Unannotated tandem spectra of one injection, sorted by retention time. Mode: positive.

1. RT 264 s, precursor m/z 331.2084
m/z: 331.2085 RelativeIntensity: 999 / m/z: 329.1970 RelativeIntensity: 126 / m/z: 312.2490 RelativeIntensity: 30 / m/z: 294.2483 RelativeIntensity: 25 / m/z: 267.0985 RelativeIntensity: 26 / m/z: 265.0965 RelativeIntensity: 26 / m/z: 255.1146 RelativeIntensity: 30 / m/z: 204.0608 RelativeIntensity: 22
m/z: 177.1293 RelativeIntensity: 25 / m/z: 133.1023 RelativeIntensity: 32 / m/z: 107.0497 RelativeIntensity: 27

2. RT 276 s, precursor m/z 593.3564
m/z: 591.3184 RelativeIntensity: 451 / m/z: 555.2462 RelativeIntensity: 68 / m/z: 554.2448 RelativeIntensity: 158 / m/z: 478.2648 RelativeIntensity: 92 / m/z: 468.2474 RelativeIntensity: 206 / m/z: 467.2378 RelativeIntensity: 288 / m/z: 466.2331 RelativeIntensity: 89 / m/z: 460.2530 RelativeIntensity: 89
m/z: 345.1748 RelativeIntensity: 207 / m/z: 344.1716 RelativeIntensity: 999 / m/z: 343.1648 RelativeIntensity: 976 / m/z: 335.2379 RelativeIntensity: 50 / m/z: 285.0771 RelativeIntensity: 61 / m/z: 86.0968 RelativeIntensity: 128

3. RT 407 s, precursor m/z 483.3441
m/z: 483.3445 RelativeIntensity: 999 / m/z: 481.3291 RelativeIntensity: 145

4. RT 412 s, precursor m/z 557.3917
m/z: 499.3647 RelativeIntensity: 80 / m/z: 498.3629 RelativeIntensity: 358 / m/z: 497.3610 RelativeIntensity: 999 / m/z: 385.2748 RelativeIntensity: 37

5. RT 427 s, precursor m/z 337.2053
m/z: 337.2061 RelativeIntensity: 999 / m/z: 320.1963 RelativeIntensity: 52 / m/z: 319.1938 RelativeIntensity: 435 / m/z: 290.8998 RelativeIntensity: 67 / m/z: 241.1508 RelativeIntensity: 48

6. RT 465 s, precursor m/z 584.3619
m/z: 580.3585 RelativeIntensity: 40 / m/z: 579.3588 RelativeIntensity: 186 / m/z: 563.3581 RelativeIntensity: 71 / m/z: 562.3500 RelativeIntensity: 363 / m/z: 561.3468 RelativeIntensity: 999 / m/z: 561.2462 RelativeIntensity: 32 / m/z: 559.2910 RelativeIntensity: 35 / m/z: 544.3372 RelativeIntensity: 43
m/z: 543.3406 RelativeIntensity: 166 / m/z: 531.2981 RelativeIntensity: 27 / m/z: 513.2975 RelativeIntensity: 40 / m/z: 495.2768 RelativeIntensity: 28 / m/z: 279.2320 RelativeIntensity: 47 / m/z: 123.1169 RelativeIntensity: 22

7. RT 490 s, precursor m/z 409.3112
m/z: 409.3088 RelativeIntensity: 999 / m/z: 268.9513 RelativeIntensity: 46 / m/z: 217.1572 RelativeIntensity: 61 / m/z: 203.1426 RelativeIntensity: 96 / m/z: 169.0252 RelativeIntensity: 131 / m/z: 113.0009 RelativeIntensity: 48

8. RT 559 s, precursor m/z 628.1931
m/z: 371.1030 RelativeIntensity: 249 / m/z: 359.0262 RelativeIntensity: 198 / m/z: 357.0659 RelativeIntensity: 152 / m/z: 356.0695 RelativeIntensity: 391 / m/z: 355.0696 RelativeIntensity: 999 / m/z: 341.0148 RelativeIntensity: 130 / m/z: 300.0635 RelativeIntensity: 124 / m/z: 299.0614 RelativeIntensity: 400
m/z: 285.0100 RelativeIntensity: 324 / m/z: 281.0495 RelativeIntensity: 237 / m/z: 266.9984 RelativeIntensity: 182 / m/z: 225.0449 RelativeIntensity: 191 / m/z: 224.0658 RelativeIntensity: 120 / m/z: 223.0625 RelativeIntensity: 581

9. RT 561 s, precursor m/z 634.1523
m/z: 634.1476 RelativeIntensity: 999 / m/z: 373.0987 RelativeIntensity: 83 / m/z: 362.0249 RelativeIntensity: 84 / m/z: 358.0691 RelativeIntensity: 174 / m/z: 357.0673 RelativeIntensity: 266 / m/z: 356.0692 RelativeIntensity: 144 / m/z: 355.0696 RelativeIntensity: 133 / m/z: 301.0636 RelativeIntensity: 92
m/z: 300.0676 RelativeIntensity: 136 / m/z: 299.0629 RelativeIntensity: 145 / m/z: 287.0041 RelativeIntensity: 97 / m/z: 226.0641 RelativeIntensity: 84 / m/z: 225.0626 RelativeIntensity: 102 / m/z: 224.0643 RelativeIntensity: 96

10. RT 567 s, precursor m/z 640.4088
m/z: 640.4100 RelativeIntensity: 999 / m/z: 617.4024 RelativeIntensity: 51 / m/z: 87.0440 RelativeIntensity: 185

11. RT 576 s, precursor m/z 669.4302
m/z: 669.4309 RelativeIntensity: 999 / m/z: 646.4413 RelativeIntensity: 49 / m/z: 203.1259 RelativeIntensity: 51 / m/z: 87.0455 RelativeIntensity: 119

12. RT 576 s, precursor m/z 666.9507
m/z: 665.4368 RelativeIntensity: 291 / m/z: 646.4211 RelativeIntensity: 579 / m/z: 475.2915 RelativeIntensity: 301 / m/z: 417.2547 RelativeIntensity: 315 / m/z: 87.0443 RelativeIntensity: 999

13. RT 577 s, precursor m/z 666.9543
m/z: 646.4294 RelativeIntensity: 390 / m/z: 203.1261 RelativeIntensity: 217 / m/z: 184.8835 RelativeIntensity: 176 / m/z: 87.0447 RelativeIntensity: 999

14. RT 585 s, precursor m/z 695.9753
m/z: 692.4519 RelativeIntensity: 339 / m/z: 675.4568 RelativeIntensity: 525 / m/z: 261.1707 RelativeIntensity: 291 / m/z: 203.1292 RelativeIntensity: 447 / m/z: 87.0427 RelativeIntensity: 999

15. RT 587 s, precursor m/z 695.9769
m/z: 693.4863 RelativeIntensity: 238 / m/z: 261.1695 RelativeIntensity: 314 / m/z: 200.1210 RelativeIntensity: 295 / m/z: 87.0455 RelativeIntensity: 999

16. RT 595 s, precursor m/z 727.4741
m/z: 727.4720 RelativeIntensity: 999 / m/z: 725.5071 RelativeIntensity: 31 / m/z: 261.1725 RelativeIntensity: 34 / m/z: 203.1279 RelativeIntensity: 40 / m/z: 200.1223 RelativeIntensity: 57 / m/z: 87.0449 RelativeIntensity: 228

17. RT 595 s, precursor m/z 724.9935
m/z: 704.9639 RelativeIntensity: 181 / m/z: 533.3231 RelativeIntensity: 146 / m/z: 417.2480 RelativeIntensity: 163 / m/z: 261.1751 RelativeIntensity: 213 / m/z: 233.1730 RelativeIntensity: 145 / m/z: 184.8883 RelativeIntensity: 137 / m/z: 145.0885 RelativeIntensity: 159 / m/z: 117.0909 RelativeIntensity: 175
m/z: 87.0444 RelativeIntensity: 999

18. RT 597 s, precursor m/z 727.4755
m/z: 727.4737 RelativeIntensity: 999 / m/z: 725.8302 RelativeIntensity: 31 / m/z: 705.9746 RelativeIntensity: 31 / m/z: 704.4772 RelativeIntensity: 39 / m/z: 533.3311 RelativeIntensity: 35 / m/z: 184.8888 RelativeIntensity: 44 / m/z: 87.0438 RelativeIntensity: 269

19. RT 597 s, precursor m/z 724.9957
m/z: 721.4803 RelativeIntensity: 419 / m/z: 704.9685 RelativeIntensity: 518 / m/z: 261.1703 RelativeIntensity: 486 / m/z: 203.1266 RelativeIntensity: 348 / m/z: 200.1231 RelativeIntensity: 406 / m/z: 117.0936 RelativeIntensity: 357 / m/z: 87.0440 RelativeIntensity: 999

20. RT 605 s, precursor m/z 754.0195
m/z: 752.4850 RelativeIntensity: 194 / m/z: 733.4872 RelativeIntensity: 247 / m/z: 319.2150 RelativeIntensity: 167 / m/z: 203.1283 RelativeIntensity: 333 / m/z: 200.1190 RelativeIntensity: 221 / m/z: 145.0856 RelativeIntensity: 191 / m/z: 87.0438 RelativeIntensity: 999

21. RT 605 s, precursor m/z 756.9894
m/z: 756.9955 RelativeIntensity: 999 / m/z: 733.9891 RelativeIntensity: 48 / m/z: 733.4980 RelativeIntensity: 33 / m/z: 203.1278 RelativeIntensity: 72 / m/z: 200.1217 RelativeIntensity: 30 / m/z: 87.0447 RelativeIntensity: 159

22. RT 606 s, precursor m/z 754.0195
m/z: 751.5023 RelativeIntensity: 177 / m/z: 733.4998 RelativeIntensity: 275 / m/z: 417.2438 RelativeIntensity: 179 / m/z: 341.1948 RelativeIntensity: 258 / m/z: 229.1391 RelativeIntensity: 340 / m/z: 216.9250 RelativeIntensity: 199 / m/z: 203.1275 RelativeIntensity: 318 / m/z: 200.1231 RelativeIntensity: 164
m/z: 158.9624 RelativeIntensity: 181 / m/z: 87.0448 RelativeIntensity: 999

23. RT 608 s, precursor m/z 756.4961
m/z: 756.4935 RelativeIntensity: 999 / m/z: 733.9968 RelativeIntensity: 42 / m/z: 204.1315 RelativeIntensity: 31 / m/z: 203.1290 RelativeIntensity: 69 / m/z: 87.0448 RelativeIntensity: 133

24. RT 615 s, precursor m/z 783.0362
m/z: 762.5184 RelativeIntensity: 154 / m/z: 261.1723 RelativeIntensity: 154 / m/z: 203.1264 RelativeIntensity: 289 / m/z: 200.1208 RelativeIntensity: 357 / m/z: 175.1306 RelativeIntensity: 212 / m/z: 117.0930 RelativeIntensity: 172 / m/z: 87.0442 RelativeIntensity: 999

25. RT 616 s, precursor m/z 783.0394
m/z: 781.1804 RelativeIntensity: 487 / m/z: 762.5104 RelativeIntensity: 127 / m/z: 203.1306 RelativeIntensity: 294 / m/z: 200.1247 RelativeIntensity: 177 / m/z: 145.0847 RelativeIntensity: 182 / m/z: 87.0444 RelativeIntensity: 999

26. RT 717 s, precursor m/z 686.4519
m/z: 686.4547 RelativeIntensity: 999 / m/z: 679.4585 RelativeIntensity: 64 / m/z: 670.7742 RelativeIntensity: 77 / m/z: 438.2885 RelativeIntensity: 65 / m/z: 389.2433 RelativeIntensity: 71 / m/z: 226.9514 RelativeIntensity: 305 / m/z: 158.9635 RelativeIntensity: 141 / m/z: 87.0428 RelativeIntensity: 141

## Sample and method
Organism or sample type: Mus musculus
Mass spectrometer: maXis
Preparation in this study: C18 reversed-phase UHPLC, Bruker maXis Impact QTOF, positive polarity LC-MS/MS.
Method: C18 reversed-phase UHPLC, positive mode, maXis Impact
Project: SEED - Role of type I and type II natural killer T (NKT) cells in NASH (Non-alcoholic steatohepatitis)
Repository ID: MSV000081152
